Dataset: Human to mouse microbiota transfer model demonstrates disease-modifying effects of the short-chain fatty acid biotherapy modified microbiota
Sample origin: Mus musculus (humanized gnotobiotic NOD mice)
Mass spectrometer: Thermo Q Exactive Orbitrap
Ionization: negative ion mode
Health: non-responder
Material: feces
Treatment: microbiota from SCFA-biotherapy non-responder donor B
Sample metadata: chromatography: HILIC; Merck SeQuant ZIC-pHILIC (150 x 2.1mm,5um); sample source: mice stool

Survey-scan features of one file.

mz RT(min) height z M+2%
551.3027 3.59 5.4e6 - -
467.2756 3.59 3.3e6 - -
495.3090 3.59 2.7e6 - -
199.1701 3.62 2.1e7 1 -
213.1859 3.62 9.1e6 - -
477.3040 3.62 4.1e6 - -
309.2226 3.62 2.7e6 - -
568.3009 3.65 5.8e6 - -
226.1119 3.66 7.3e6 2 -
293.1759 3.66 4.5e6 - -
636.5264 3.66 2.7e6 - -
261.1783 3.68 4.2e6 - -
380.1530 3.68 4.1e6 - -
316.1342 3.68 3.5e6 - -
281.1304 3.69 5.5e7 - -
267.1330 3.69 1.6e7 - -
279.1824 3.69 8.0e6 - -
394.1684 3.69 6.5e6 - -
309.2068 3.69 4.7e6 - -
279.2932 3.69 4.6e6 - -
488.2743 3.69 3.1e6 - -
355.2850 3.69 3.0e6 - -
455.3173 3.71 5.3e6 - -
563.2667 3.71 4.8e6 1 -
247.1621 3.71 3.4e6 - -
219.1753 3.71 3.0e6 - -
313.2383 3.74 2.9e7 1 -
281.6319 3.74 2.0e7 - -
315.2541 3.74 1.4e7 1 -
320.2281 3.74 5.4e6 - -
267.6346 3.74 4.9e6 - -
349.6914 3.74 3.0e6 - -
311.1863 3.74 2.5e6 - -
353.2693 3.75 5.7e6 - -
569.3110 3.75 4.3e6 - -
269.1758 3.75 3.8e6 - -
255.1330 3.77 5.2e6 - -
496.2676 3.77 3.9e6 - -
171.1390 3.77 3.6e6 - -
323.1245 3.78 2.6e7 2 -
235.1703 3.78 2.9e6 - -
211.1338 3.80 3.5e6 - -
486.3301 3.81 1.0e7 - -
531.2987 3.83 6.6e6 - -
179.0911 3.83 5.6e6 - -
524.2989 3.86 6.2e6 1 -
359.1893 3.89 3.8e6 - -
532.3021 3.89 2.9e6 - -
157.1232 3.90 1.6e7 - -
485.3267 3.93 3.3e7 - -
482.2518 3.93 6.8e6 - -
279.1818 3.93 6.8e6 - -
412.1793 3.93 5.0e6 - -
279.2921 3.93 3.9e6 - -
283.6384 3.95 7.6e6 - -
322.2434 3.95 2.6e6 - -
375.2901 3.98 4.1e6 - -
312.2276 3.98 3.5e6 - -
281.2742 3.98 3.1e6 - -
247.1622 3.98 3.0e6 - -
282.1381 4.01 3.5e8 2 -
297.1128 4.01 3.4e6 - -
459.2766 4.01 3.1e6 - -
580.3266 4.01 2.7e6 - -
565.2833 4.02 3.8e7 1 -
311.2225 4.02 1.4e7 - -
143.1075 4.02 2.8e6 - -
255.1882 4.02 2.5e6 - -
289.1279 4.04 1.3e7 2 -
389.2695 4.04 5.0e6 1 -
471.3115 4.04 3.6e6 - -
476.2776 4.04 2.5e6 - -
155.1076 4.05 1.4e7 - -
375.1841 4.07 5.8e6 - -
187.0883 4.08 7.2e6 - -
199.1339 4.08 2.5e6 - -
279.2844 4.10 7.4e6 - -
453.2816 4.10 5.8e6 - -
281.2997 4.10 4.4e6 - -
275.2016 4.10 2.5e6 - -
268.1409 4.11 9.2e6 - -
581.2782 4.11 7.7e6 - -
393.2273 4.11 2.9e6 - -
436.2824 4.11 2.7e6 - -
275.6322 4.13 2.9e6 - -
403.2694 4.14 5.3e6 - -
155.6093 4.14 3.8e6 - -
556.3243 4.14 3.4e6 - -
324.1303 4.14 3.2e6 - -
331.2482 4.16 4.1e6 - -
340.1590 4.16 3.5e6 - -
290.1357 4.19 4.8e7 1 -
187.5900 4.19 2.6e6 - -
438.2621 4.21 3.3e7 1 -
452.2778 4.21 2.2e7 - -
488.3454 4.24 4.6e6 - -
290.6374 4.25 2.1e7 - -
275.1306 4.25 9.2e6 - -
339.1558 4.27 1.5e7 - -
277.1560 4.27 3.7e6 - -
391.2852 4.31 3.6e7 1 6
424.2465 4.31 7.4e6 - -
324.1326 4.31 3.9e6 - -
279.2743 4.31 3.5e6 - -
514.2840 4.31 2.9e6 - -
257.0818 4.33 1.5e7 - -
295.1553 4.33 6.4e6 - -
281.1976 4.33 3.1e6 - -
474.3663 4.33 2.7e6 - -
591.3173 4.34 3.1e6 - -
373.2590 4.34 2.5e6 - -
455.3522 4.36 2.0e7 1 -
503.3368 4.36 6.4e6 - -
487.3417 4.37 1.4e7 - -
649.3454 4.39 5.4e6 - -
258.0851 4.39 2.7e6 - -
457.3325 4.40 2.8e6 - -
457.3674 4.43 7.6e6 - -
489.3562 4.43 3.4e6 - -
471.3472 4.45 1.3e7 - -
279.2838 4.45 4.2e6 - -
473.3626 4.48 6.2e6 - -
268.6426 4.48 3.5e6 - -
472.3505 4.52 4.9e6 - -
294.1481 4.52 2.7e6 - -
499.3063 4.54 1.1e7 1 -
295.6571 4.57 3.0e6 - -
519.3309 4.58 4.4e6 1 -
251.0560 4.58 3.7e6 - -
458.3713 4.60 2.9e6 - -
273.0768 4.61 1.3e7 1 -
229.1555 4.61 6.7e6 - -
405.2645 4.61 4.3e6 1 -
411.2377 4.64 3.5e6 - -
249.1496 4.67 2.6e7 2 -
409.2227 4.67 7.0e6 - -
466.2904 4.67 6.8e6 1 -
491.2860 4.67 6.7e6 1 -
430.2272 4.67 3.6e6 1 -
565.3236 4.67 3.5e6 - -
215.6174 4.67 3.3e6 - -
128.0352 4.67 3.2e6 - -
227.1291 4.67 2.9e6 - -
383.2077 4.67 2.6e6 - -
522.2453 4.67 2.6e6 - -
425.2180 4.67 2.6e6 - -
347.2441 4.67 2.5e6 - -
283.1461 4.69 2.2e8 2 -
567.2993 4.69 3.5e7 1 -
196.0939 4.69 3.5e7 2 -
343.2123 4.69 3.2e7 1 -
250.1576 4.69 2.6e7 2 -
235.1176 4.69 2.0e7 2 -
257.1473 4.69 2.0e7 2 -
393.1951 4.69 1.8e7 1 -
345.2283 4.69 1.5e7 1 -
501.3217 4.69 1.5e7 1 -
291.1444 4.69 1.3e7 2 -
234.1095 4.69 1.2e7 2 -
171.1026 4.69 1.1e7 - -
637.3082 4.69 1.1e7 1 -
329.2325 4.69 1.0e7 1 -
210.1261 4.69 7.3e6 2 -
427.2334 4.69 6.6e6 1 -
458.2758 4.69 6.5e6 1 -
327.2170 4.69 6.3e6 1 -
194.0780 4.69 6.2e6 2 -
391.1790 4.69 6.0e6 1 -
359.2071 4.69 5.7e6 1 -
276.1386 4.69 4.9e6 2 -
273.1708 4.69 4.8e6 - -
164.1131 4.69 4.7e6 - -
421.2593 4.69 4.5e6 1 -
407.1752 4.69 4.3e6 1 -
186.0808 4.69 4.2e6 - -
273.1349 4.69 3.9e6 - -
203.0836 4.69 3.6e6 - -
471.2419 4.69 3.5e6 - -
214.6098 4.69 3.5e6 - -
540.2575 4.69 3.3e6 1 -
228.6342 4.69 3.3e6 - -
432.2414 4.69 3.2e6 1 -
373.1675 4.69 3.2e6 - -
402.1954 4.69 3.1e6 - -
327.1813 4.69 3.1e6 - -
263.1299 4.69 3.0e6 2 -
162.0228 4.69 2.9e6 - -
300.1408 4.69 2.6e6 - -
385.2234 4.69 2.6e6 - -
264.1384 4.69 2.6e6 2 -
242.1071 4.70 1.7e7 2 -
204.0914 4.70 1.4e7 2 -
305.1248 4.70 9.3e6 2 -
298.1329 4.70 9.0e6 2 -
409.1901 4.70 8.3e6 1 -
195.0855 4.70 6.8e6 2 -
243.6166 4.70 5.2e6 2 -
172.1108 4.70 4.9e6 2 -
515.3013 4.70 4.6e6 1 -
389.1638 4.70 3.6e6 - -
264.6237 4.70 3.0e6 - -
341.1962 4.70 2.8e6 - -
547.2767 4.70 2.8e6 - -
248.0926 4.82 4.6e6 1 -
243.1712 4.84 8.6e6 1 -
407.2799 4.85 9.1e7 1 4
255.1238 4.85 1.9e7 1 -
239.1289 4.85 7.9e6 - -
242.6087 4.85 4.9e6 - -
253.1080 4.85 4.5e6 - -
330.2034 4.85 3.3e6 - -
237.1131 4.85 2.5e6 - -
343.2125 4.87 2.8e7 1 -
345.2284 4.87 1.1e7 1 -
637.3086 4.87 9.5e6 1 12
238.1081 4.87 6.3e6 1 -
427.2337 4.87 5.7e6 1 -
194.0782 4.87 5.7e6 2 -
273.1708 4.87 5.2e6 1 -
540.2560 4.87 4.3e6 - -
485.2191 4.87 2.9e6 - -
389.1643 4.87 2.8e6 1 -
269.1274 4.87 2.5e6 3 -
383.2078 4.87 2.5e6 1 -
243.1149 4.88 3.6e7 2 -
258.1549 4.88 2.8e7 2 -
517.3167 4.88 9.8e6 1 -
229.1556 4.88 9.2e6 1 -
359.2070 4.88 6.3e6 1 -
423.2748 4.88 5.1e6 1 -
349.1407 4.88 4.6e6 1 -
423.1770 4.88 3.9e6 - -
224.6087 4.88 3.2e6 - -
295.1299 4.90 5.7e6 1 -
172.1110 4.90 3.2e6 2 -
300.1929 4.90 2.8e6 - -
389.1924 4.92 4.3e6 - -
450.2244 4.92 3.4e6 1 -
361.2231 4.93 6.0e6 1 -
487.2366 4.95 8.6e6 1 -
251.0561 4.99 5.2e6 1 -
347.1359 5.05 2.9e6 1 -
285.1705 5.22 4.0e6 - -
227.1288 5.37 4.4e6 - -
112.9855 5.84 4.7e6 - -
264.0876 5.87 4.1e6 1 -
101.0607 6.04 3.5e6 - -
323.0769 6.05 3.7e6 1 -
253.0505 6.53 1.5e7 1 -
323.1244 7.52 5.2e6 2 -
514.3262 7.52 2.7e6 1 -
281.1300 7.52 2.7e6 2 -
179.0348 7.54 3.4e6 1 -
568.3029 7.55 3.0e6 1 -
114.9362 7.55 2.9e6 - -
283.1461 7.57 8.0e7 2 -
249.1495 7.57 7.8e6 2 -
237.0405 7.57 4.9e6 - -
305.1247 7.58 5.5e7 2 -
273.0767 7.58 3.4e7 1 -
235.1176 7.58 8.7e6 2 -
298.1322 7.58 5.8e6 2 -
237.1243 7.58 3.4e6 - -
204.0913 7.58 3.1e6 - -
225.1607 7.60 8.7e6 1 -
451.3283 7.60 7.6e6 1 -
306.1240 7.60 7.0e6 - -
513.3288 7.60 6.6e6 - -
255.0179 7.60 4.4e6 - -
739.4971 7.60 3.9e6 1 -
677.4960 7.60 3.3e6 1 -
351.0389 7.61 3.5e6 - -
232.0284 7.63 7.2e7 - -
315.1237 7.63 4.3e7 1 -
258.1549 7.63 4.2e7 2 -
253.0505 7.63 2.9e7 1 -
288.0882 7.63 1.3e7 1 -
319.0743 7.63 1.1e7 2 -
304.0685 7.63 5.1e6 2 -
322.1162 7.63 4.2e6 - -
277.1223 7.63 3.2e6 - -
487.3421 7.63 3.1e6 - -
171.1026 7.63 2.9e6 - -
396.1290 7.63 2.8e6 - -
250.0721 7.63 2.7e6 - -
311.0777 7.63 2.6e6 - -
204.0329 7.63 2.5e6 - -
269.0666 7.64 2.0e8 1 -
438.2622 7.64 1.9e7 1 -
251.0561 7.64 1.8e7 1 -
329.1032 7.64 1.4e7 1 -
303.1231 7.64 1.3e7 - -
452.2781 7.64 1.1e7 1 -
391.2854 7.64 8.9e6 1 -
415.1870 7.64 7.3e6 - -
221.0455 7.64 6.1e6 - -
378.1188 7.64 4.6e6 - -
424.2463 7.64 4.1e6 - -
639.1553 7.64 3.9e6 - -
334.0928 7.64 3.7e6 - -
341.0872 7.64 3.3e6 - -
295.0817 7.64 3.1e6 - -
337.0920 7.64 2.8e6 - -
209.0456 7.64 2.7e6 - -
519.3305 7.64 2.6e6 - -
268.1412 7.64 2.6e6 - -
312.1079 7.64 2.5e6 - -
299.0769 7.64 2.5e6 - -
282.1384 7.66 7.2e7 2 -
407.2800 7.66 5.2e7 1 6
239.0561 7.66 5.2e7 1 -
125.0355 7.66 5.1e7 1 5
264.0876 7.66 3.5e7 1 -
101.0607 7.66 2.7e7 - -
242.1071 7.66 1.8e7 2 -
290.1361 7.66 1.5e7 2 -
287.0772 7.66 1.4e7 - -
241.0830 7.66 1.3e7 1 24
517.3166 7.66 1.2e7 1 -
121.0407 7.66 1.1e7 - -
395.0979 7.66 1.0e7 1 -
567.2997 7.66 9.6e6 - -
343.2134 7.66 8.7e6 1 -
347.1358 7.66 7.7e6 - -
291.1443 7.66 7.7e6 2 -
501.3215 7.66 7.6e6 - -
196.0937 7.66 7.5e6 2 -
294.0981 7.66 7.5e6 - -
310.0927 7.66 7.4e6 - -
423.2747 7.66 7.2e6 - -
158.0822 7.66 7.1e6 - -
149.0277 7.66 6.8e6 - -
233.1038 7.66 6.7e6 - -
195.0662 7.66 6.5e6 - -
637.3080 7.66 6.4e6 1 -
311.1041 7.66 6.1e6 - -
231.0511 7.66 5.5e6 - -
229.1554 7.66 5.5e6 - -
565.2839 7.66 5.4e6 - -
252.0876 7.66 5.4e6 - -
268.0830 7.66 5.3e6 - -
181.0506 7.66 5.2e6 - -
234.1095 7.66 5.1e6 - -
325.0931 7.66 5.0e6 - -
301.1201 7.66 4.9e6 - -
293.1508 7.66 4.8e6 - -
331.1208 7.66 4.6e6 - -
223.0613 7.66 4.6e6 - -
423.1766 7.66 4.5e6 - -
135.0450 7.66 4.5e6 - -
113.0243 7.66 4.4e6 - -
238.1083 7.66 4.3e6 - -
198.0799 7.66 4.2e6 - -
224.0927 7.66 4.2e6 - -
491.2855 7.66 4.2e6 - -
324.1081 7.66 3.9e6 - -
211.0613 7.66 3.8e6 - -
210.0771 7.66 3.8e6 - -
413.1100 7.66 3.7e6 - -
295.1294 7.66 3.6e6 - -
215.1397 7.66 3.6e6 - -
389.1919 7.66 3.6e6 - -
308.1133 7.66 3.6e6 - -
256.0655 7.66 3.5e6 - -
458.2754 7.66 3.5e6 - -
380.1342 7.66 3.4e6 - -
427.2338 7.66 3.4e6 - -
224.1041 7.66 3.4e6 - -
254.1033 7.66 3.3e6 - -
143.0348 7.66 3.2e6 - -
210.1260 7.66 3.2e6 - -
286.1761 7.66 3.1e6 - -
180.0664 7.66 3.1e6 - -
290.1033 7.66 3.1e6 - -
203.0835 7.66 3.1e6 - -
540.2553 7.66 3.0e6 - -
260.1137 7.66 3.0e6 - -
313.0930 7.66 2.9e6 - -
275.1306 7.66 2.9e6 - -
235.1074 7.66 2.9e6 - -
195.0860 7.66 2.8e6 2 -
316.1878 7.66 2.8e6 - -
225.0768 7.66 2.8e6 - -
151.0400 7.66 2.7e6 - -
327.2175 7.66 2.7e6 - -
248.0577 7.66 2.7e6 - -
302.1721 7.66 2.7e6 - -
223.1087 7.66 2.7e6 - -
91.0552 7.66 2.7e6 - -
349.1415 7.66 2.7e6 - -
393.1942 7.66 2.6e6 - -
300.1933 7.66 2.6e6 - -
263.1295 7.66 2.6e6 - -
281.0669 7.66 2.6e6 - -
151.0512 7.66 2.6e6 - -
243.1148 7.67 1.1e8 2 -
121.0294 7.67 4.2e7 1 -
271.0825 7.67 3.7e7 1 -
201.1244 7.67 3.2e7 1 -
227.1289 7.67 2.9e7 1 -
